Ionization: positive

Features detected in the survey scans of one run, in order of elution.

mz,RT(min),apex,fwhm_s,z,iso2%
138.056,2.47,2.4e1,4,-,-
116.072,2.50,3.6e1,4,-,-
319.139,2.54,1.8e1,3,-,-
103.054,2.55,3.9e1,4,-,-
452.169,2.56,3.7e1,4,-,-
534.203,2.56,1.8e1,3,-,-
311.123,2.60,5.8e1,4,-,-
434.158,2.61,6.2e1,6,-,-
111.016,2.61,2.0e1,5,-,-
128.953,2.62,4.7e1,36,-,-
308.091,2.65,4.3e1,3,-,-
370.000,2.66,6.4e1,4,-,-
195.120,2.66,2.6e1,6,-,-
186.952,2.66,2.1e1,5,-,-
169.049,2.66,1.8e1,4,-,-
157.134,2.66,1.8e1,2,-,-
155.031,2.66,5.6e1,3,-,-
171.066,2.66,3.3e1,3,-,-
217.107,2.66,2.4e1,3,-,-
132.101,2.66,2.1e1,3,-,-
166.085,2.66,1.6e1,5,-,-
112.961,2.71,1.7e1,7,-,-
308.091,2.71,6.5e1,3,-,-
221.122,2.72,3.9e1,4,-,-
173.129,2.73,2.8e1,4,-,-
290.174,2.74,2.1e1,3,-,-
279.132,2.75,3.7e1,3,-,-
330.996,2.78,4.8e1,2,-,-
171.025,2.78,1.9e1,3,-,-
157.131,2.78,1.3e1,2,-,-
516.237,2.79,2.1e1,5,-,-
130.967,2.80,4.3e1,55,-,-
157.999,2.82,2.2e1,5,-,-
130.008,2.83,1.3e1,10,-,-
220.048,2.84,2.2e1,5,-,-
159.031,2.85,3.9e1,4,-,-
526.014,2.86,1.7e1,4,-,-
128.956,2.87,3.1e1,4,-,-
132.103,2.87,3.1e1,3,-,-
141.962,2.88,3.4e1,9,-,-
113.965,2.90,5.9e1,58,-,-
231.170,2.90,5.1e1,3,-,-
158.003,2.90,2.4e1,5,-,-
235.143,2.91,5.8e1,4,-,-
360.209,2.91,3.3e1,4,-,-
179.124,2.91,2.8e1,4,-,-
398.026,2.92,1.5e1,2,-,-
135.100,2.93,4.9e1,3,-,-
102.014,2.93,1.4e1,7,-,-
335.110,2.94,4.7e1,5,-,-
128.954,2.97,4.0e1,3,-,-
359.230,2.97,1.6e1,5,-,-
229.158,2.98,2.8e1,5,-,-
235.060,2.99,1.6e1,3,-,-
358.197,3.00,1.4e1,5,-,-
115.963,3.01,1.7e1,3,-,-
112.014,3.03,1.4e1,3,-,-
130.967,3.04,5.7e1,19,-,-
141.959,3.04,5.1e1,36,-,-
128.951,3.04,3.9e1,15,-,-
111.981,3.04,1.4e1,8,-,-
112.955,3.04,1.3e1,7,-,-
128.954,3.05,3.7e1,8,-,-
111.019,3.05,2.7e1,10,-,-
130.008,3.05,2.0e1,5,-,-
206.042,3.08,3.4e1,3,-,-
151.993,3.08,2.6e1,2,-,-
149.045,3.09,1.3e1,4,-,-
406.063,3.11,5.3e1,3,-,-
127.036,3.11,2.4e1,4,-,-
757.162,3.12,6.0e1,3,-,-
141.956,3.15,4.1e1,5,-,-
886.221,3.15,2.9e1,4,-,-
113.964,3.17,5.6e1,35,-,-
209.093,3.21,3.2e1,4,-,-
158.003,3.21,2.9e1,9,-,-
192.066,3.21,2.6e1,4,-,-
574.241,3.21,1.7e1,3,-,-
130.065,3.22,1.6e1,3,-,-
353.087,3.23,5.7e1,4,-,-
411.092,3.23,2.8e1,3,-,-
427.061,3.23,2.8e1,3,-,-
599.158,3.26,2.5e1,4,-,-
111.983,3.26,1.6e1,4,-,-
743.200,3.26,2.5e1,7,-,-
115.077,3.26,2.5e1,3,-,-
145.929,3.27,1.4e1,2,-,-
727.199,3.28,4.3e1,4,-,-
141.962,3.31,4.3e1,25,-,-
114.972,3.31,1.4e1,4,-,-
130.966,3.32,4.7e1,12,-,-
115.965,3.32,1.4e1,11,-,-
222.115,3.33,4.7e1,5,-,-
130.970,3.34,4.2e1,6,-,-
513.062,3.34,3.1e1,3,-,-
186.959,3.34,2.6e1,4,-,-
222.119,3.35,4.6e1,4,-,-
227.164,3.35,2.8e1,3,-,-
209.155,3.36,3.2e1,2,-,-
158.003,3.36,2.5e1,9,-,-
730.154,3.37,3.2e1,3,-,-
524.732,3.38,3.0e1,3,-,-
563.137,3.38,1.6e1,3,1,-
599.161,3.39,4.5e1,3,-,-
128.953,3.39,4.3e1,11,-,-
190.049,3.39,3.7e1,3,-,-
186.956,3.39,2.4e1,2,-,-
334.035,3.39,2.0e1,3,-,-
552.247,3.41,2.7e1,4,-,-
295.157,3.42,1.9e1,3,-,-
111.978,3.42,1.3e1,4,-,-
339.112,3.44,3.6e1,4,-,-
503.207,3.45,2.1e1,4,-,-
115.968,3.46,1.3e1,3,-,-
154.998,3.47,1.4e1,4,-,-
787.225,3.48,4.5e1,3,-,-
377.172,3.48,1.8e1,3,-,-
128.952,3.49,4.6e1,41,-,-
130.969,3.50,4.3e1,11,-,-
374.231,3.51,2.9e1,2,-,-
158.010,3.51,2.0e1,4,-,-
130.011,3.51,1.7e1,4,-,-
115.964,3.51,1.4e1,3,-,-
259.106,3.54,2.5e1,4,-,-
347.131,3.55,6.2e1,3,-,-
163.097,3.55,4.4e1,3,-,-
117.091,3.56,4.9e1,2,-,-
127.076,3.56,4.1e1,3,-,-
457.098,3.57,3.0e1,4,-,-
436.172,3.58,4.3e1,7,-,-
727.195,3.59,1.9e1,4,-,-
158.960,3.59,6.8e1,3,-,-
1215.205,3.62,6.3e1,3,-,-
607.600,3.62,5.4e1,3,-,-
608.606,3.62,4.6e1,2,-,-
603.136,3.62,3.7e1,4,-,-
635.055,3.62,3.1e1,3,-,-
130.157,3.64,1.8e1,5,-,-
544.025,3.64,1.4e1,3,-,-
186.958,3.65,2.8e1,6,-,-
102.016,3.65,1.3e1,10,-,-
727.197,3.66,5.6e1,3,-,-
141.958,3.66,4.1e1,11,-,-
369.122,3.66,2.8e1,3,-,-
130.006,3.66,1.4e1,9,-,-
114.969,3.67,1.3e1,2,-,-
718.325,3.68,1.7e1,3,-,-
449.112,3.69,6.1e1,4,-,-
452.168,3.69,5.1e1,2,-,-
467.111,3.69,4.1e1,3,-,-
191.136,3.69,3.5e1,4,-,-
293.115,3.70,6.2e1,3,-,-
130.966,3.70,4.6e1,13,-,-
317.223,3.70,1.4e1,3,-,-
111.983,3.71,1.5e1,5,-,-
147.043,3.72,2.6e1,4,-,-
383.152,3.72,1.4e1,3,-,-
115.962,3.72,1.3e1,6,-,-
113.965,3.73,5.3e1,23,-,-
437.199,3.74,6.0e1,2,-,-
744.200,3.74,1.9e1,6,-,-
111.020,3.75,2.7e1,29,-,-
114.971,3.75,1.5e1,4,-,-
158.004,3.77,2.7e1,15,-,-
451.130,3.77,2.1e1,4,-,-
407.169,3.77,1.3e1,4,-,-
452.169,3.78,5.7e1,4,-,-
634.054,3.80,5.6e1,3,-,-
565.152,3.80,2.9e1,4,-,-
598.136,3.80,2.5e1,4,-,-
345.207,3.80,1.7e1,4,-,-
1795.348,3.81,6.2e1,3,-,-
1216.216,3.81,5.6e1,4,1,-
681.068,3.81,5.3e1,4,1,-
1218.198,3.81,2.3e1,2,-,-
1193.268,3.81,2.0e1,4,-,-
680.062,3.81,5.8e1,5,-,-
318.205,3.81,2.0e1,3,-,-
318.037,3.82,2.6e1,5,-,-
634.065,3.83,5.5e1,5,-,-
924.627,3.83,1.7e1,4,-,-
406.163,3.86,3.9e1,7,-,-
111.021,3.86,2.4e1,7,-,-
598.152,3.86,1.4e1,3,-,-
338.543,3.86,2.9e1,4,-,-
629.122,3.86,1.6e1,3,-,-
111.984,3.87,1.3e1,4,-,-
422.161,3.88,6.9e1,4,1,-
600.103,3.88,4.8e1,4,-,-
619.066,3.90,3.8e1,4,-,-
328.030,3.90,2.0e1,3,-,-
1185.244,3.90,1.7e1,4,-,-
757.196,3.92,5.4e1,5,-,-
609.134,3.94,7.0e1,4,-,-
1275.214,3.94,5.5e1,2,-,-
1222.303,3.94,2.6e1,2,-,-
659.142,3.94,1.4e1,4,-,-
516.146,3.96,4.8e1,4,-,-
186.956,3.96,3.5e1,11,-,-
351.161,3.96,3.5e1,4,-,-
